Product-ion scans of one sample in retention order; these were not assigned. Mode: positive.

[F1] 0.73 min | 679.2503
337.104 46
338.108 8
365.137 100
366.139 21

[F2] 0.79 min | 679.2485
337.105 58
338.108 7
365.085 6
365.136 100
366.139 25

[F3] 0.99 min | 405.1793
143.107 5
181.055 6
199.064 45
217.075 100
218.079 7
227.061 9
235.086 41
245.070 77
246.071 5
263.081 44
341.164 5

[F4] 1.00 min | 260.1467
105.035 5
107.087 9
109.043 7
118.046 25
125.097 11
127.007 5
127.053 11
141.022 4
143.107 8
144.062 8
145.017 5
151.071 9
155.039 4
162.082 13
171.087 100
173.050 5
180.092 54
181.055 5
199.065 23
217.075 54
218.079 5
235.085 6

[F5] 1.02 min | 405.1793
143.107 6
181.053 7
199.065 39
217.075 100
218.079 9
227.058 7
235.085 34
245.071 73
246.072 6
263.079 30
264.086 4
341.167 6

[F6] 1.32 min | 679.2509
337.105 50
338.108 14
365.135 100
366.138 28

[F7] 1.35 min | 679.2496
337.104 53
338.109 14
365.136 100
366.140 26

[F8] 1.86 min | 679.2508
337.105 61
338.107 12
365.135 100
366.138 26
367.142 5

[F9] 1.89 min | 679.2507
337.105 47
338.108 9
365.136 100
366.139 12

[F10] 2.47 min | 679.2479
337.104 55
338.109 11
365.135 100
366.139 22

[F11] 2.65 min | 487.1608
209.078 40
301.072 100
302.075 14

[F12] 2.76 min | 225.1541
95.062 8
96.068 17
97.070 7
105.035 16
109.076 14
123.079 4
149.058 11
179.154 28
207.150 100
208.150 14
215.022 7

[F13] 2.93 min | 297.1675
107.086 4
125.059 4
135.043 4
149.024 11
159.119 5
161.097 4
171.043 4
175.114 5
179.001 5
179.088 4
181.049 5
187.112 4
215.022 5
215.058 4
233.163 4
261.155 14
279.164 18
295.152 11
297.167 100

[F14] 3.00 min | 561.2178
213.043 10
231.053 41
249.063 81
250.067 8
387.130 100
388.134 17
405.141 6

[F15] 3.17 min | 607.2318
167.069 2
179.070 1
181.049 2
189.051 5
190.058 1
265.140 2
267.156 2
281.135 1
291.120 14
292.123 3
293.132 1
295.150 1
307.147 2
321.124 1
323.148 2
337.103 5
365.133 10
366.138 1
444.172 8
445.180 24
446.185 7
447.186 1
605.217 16
607.232 100

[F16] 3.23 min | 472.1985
158.082 3
171.090 4
172.095 3
181.047 6
191.082 3
211.133 3
233.077 4
261.107 4
265.104 5
267.157 3
390.225 8
408.234 6
426.191 4
454.131 3
454.187 50
455.189 14
456.189 5
470.241 2
472.198 100

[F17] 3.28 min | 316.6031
105.034 34
149.059 100
150.062 10

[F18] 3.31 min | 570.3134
167.070 3
181.049 9
249.110 75
250.114 12
251.121 4
307.150 12
337.105 3
570.313 100

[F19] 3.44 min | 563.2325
227.060 6
245.069 17
247.092 34
248.097 5
261.040 8
263.079 27
264.081 4
267.157 24
268.158 4
281.092 4
285.127 5
301.093 37
302.097 7
305.131 8
317.068 6
319.104 100
319.148 4
320.109 19
321.133 9
337.104 16
338.107 5
563.233 7

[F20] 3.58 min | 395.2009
105.069 2
109.062 2
123.081 2
149.058 2
151.037 2
183.067 2
211.093 2
211.143 3
211.167 2
215.091 3
227.054 2
245.066 6
263.076 3
281.111 2
285.138 2
299.112 3
393.142 2
393.187 6
395.200 100

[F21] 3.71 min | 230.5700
77.039 7
95.049 9
105.033 100
106.037 11
149.059 58
150.062 8
160.990 8
179.001 19
197.011 33
215.021 46
216.024 4

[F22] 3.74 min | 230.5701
77.039 6
95.049 11
105.033 100
106.037 11
149.059 54
150.062 8
160.990 9
163.026 5
179.001 19
197.011 35
215.021 50

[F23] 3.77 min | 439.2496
89.060 13
133.085 11
181.048 5
231.096 9
233.077 100
283.024 6

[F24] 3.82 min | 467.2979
73.066 4
80.054 10
87.044 5
89.060 70
90.063 5
102.068 14
124.081 16
131.071 6
133.086 100
144.076 16
149.058 6
155.100 10
166.089 9
168.105 4
174.071 4
177.112 27
178.116 4
196.083 6
207.053 5
215.020 5
218.098 5
221.140 8
233.074 16
240.111 10
251.078 6
259.082 5
261.105 10
262.121 4
265.137 5
277.094 10
285.062 6
351.171 5
447.232 9
465.242 17

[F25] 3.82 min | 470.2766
80.056 8
89.059 81
90.063 7
102.070 8
105.032 6
111.072 7
124.081 9
131.086 8
133.086 100
134.091 6
144.075 15
149.057 13
161.064 11
177.112 39
196.090 7
218.101 6
221.136 9
233.075 36
240.111 16
251.081 10
257.072 6
261.109 70
262.113 15
263.077 9
263.122 20
265.137 13
267.056 8
277.093 10
284.133 6
301.093 11
321.127 6
447.229 9
447.728 10
467.256 21
468.261 10

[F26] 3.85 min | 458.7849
89.060 16
105.032 17
125.059 5
133.085 13
133.105 5
144.076 6
149.058 6
155.105 6
163.028 5
179.000 11
197.012 7
223.132 5
233.077 100
234.083 20
247.094 5
249.090 5
249.143 35
250.149 6
251.124 5
251.159 9
254.082 5
255.054 5
261.038 6
263.078 7
285.064 14
289.047 6
456.220 6

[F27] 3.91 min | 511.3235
87.046 9
89.060 76
102.067 16
105.032 4
113.059 5
124.082 8
131.069 6
133.086 100
134.087 5
144.076 14
146.094 6
149.060 8
155.098 14
174.075 5
175.095 5
177.111 52
196.085 7
215.022 5
218.101 6
221.137 8
233.071 11
277.097 10
283.027 6
283.176 5
303.118 9
305.129 10
391.188 5
469.252 4
491.256 5
491.763 7
509.270 9

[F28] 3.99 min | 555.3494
87.043 4
89.059 55
102.066 6
124.081 16
131.068 6
133.085 100
134.088 5
144.076 25
146.092 5
151.038 6
155.098 8
166.089 14
177.111 50
188.101 5
199.124 4
221.137 8
241.076 5
259.083 13
277.092 22
309.189 4
325.101 9
326.107 5
337.099 5
347.178 8
357.130 4
371.074 6
553.323 14

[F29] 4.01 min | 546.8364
89.059 5
133.084 6
233.076 17
337.101 100
338.107 16

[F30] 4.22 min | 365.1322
95.085 10
99.043 9
99.081 6
105.034 16
107.088 7
109.063 9
123.078 6
125.094 6
137.057 6
137.093 9
142.057 7
155.105 61
163.074 10
165.093 6
167.072 6
195.099 56
201.096 16
203.094 22
210.097 12
211.061 13
213.108 7
215.020 10
219.086 7
221.106 15
229.074 24
247.083 100
248.085 12
249.109 6
249.143 14
265.093 42
278.147 9
279.146 7
349.195 10
363.175 11
363.212 9
365.133 47

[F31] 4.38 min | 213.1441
77.040 9
95.048 17
105.033 100
106.037 6
149.058 57
150.062 5

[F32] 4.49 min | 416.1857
99.043 9
105.033 12
145.049 4
149.058 100
150.062 6
167.068 4
193.082 6
233.100 6

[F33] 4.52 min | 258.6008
95.049 5
105.033 100
106.036 10
160.990 9
163.074 38
164.077 5
178.999 17
197.010 34
215.020 48
216.024 5

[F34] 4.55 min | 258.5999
95.048 4
105.033 100
106.036 9
160.989 10
163.074 38
164.078 5
178.999 23
197.010 35
215.020 58
216.022 4

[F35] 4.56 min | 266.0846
77.040 5
81.034 5
95.049 10
105.033 100
130.979 10
132.971 5
146.972 6
148.988 20
150.983 74
151.985 7
163.074 16
164.962 5
166.998 4
168.992 35
182.973 4
191.014 12
208.987 4
209.023 37
212.981 15
215.022 7
230.994 5
253.012 23
254.014 5

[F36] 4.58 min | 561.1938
160.989 6
179.000 12
197.011 24
215.021 38
237.040 4
255.052 7
261.109 11
277.072 5
295.082 33
296.083 5
313.092 43
321.165 8
323.076 100
323.144 6
323.179 7
324.078 16
337.103 4
341.086 67
342.088 10

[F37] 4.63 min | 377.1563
105.033 24
145.069 9
160.989 11
179.000 23
191.056 10
197.010 43
197.081 22
206.086 12
209.066 12
215.020 67
216.024 6
233.030 4
255.051 5
258.098 100
259.100 6
277.071 9
295.081 50
296.085 7
313.092 28

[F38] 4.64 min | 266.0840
105.033 46
106.035 5
132.972 6
134.986 5
146.972 5
148.988 14
150.983 100
151.988 7
163.075 5
164.962 8
166.995 5
168.992 51
169.995 4
191.012 8
194.971 8
200.981 6
207.026 7
209.024 27
212.983 32
213.980 4
230.990 13
235.000 4
253.013 26

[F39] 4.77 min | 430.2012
105.032 14
113.059 5
133.100 4
149.058 100
150.062 9
159.063 5
175.110 12
193.084 5
235.130 27
236.135 5
247.114 5

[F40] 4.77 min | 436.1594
105.032 3
105.070 3
119.084 4
131.085 7
133.101 8
147.080 3
149.057 3
157.100 6
175.110 30
176.114 8
193.120 2
233.076 2
235.093 3
235.130 58
236.134 12
243.080 5
295.149 2
317.132 13
318.136 2
347.110 5
377.151 39
377.230 3
378.157 5
417.254 4
433.209 3
433.248 6
434.257 3
436.159 100

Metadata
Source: Homo sapiens
Acquired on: maXis
Preparation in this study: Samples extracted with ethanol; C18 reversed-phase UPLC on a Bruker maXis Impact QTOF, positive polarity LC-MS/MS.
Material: oral cavity swab
Method: C18 RP-UPLC maXis Impact positive mode
Clinical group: healthy late preterm infant
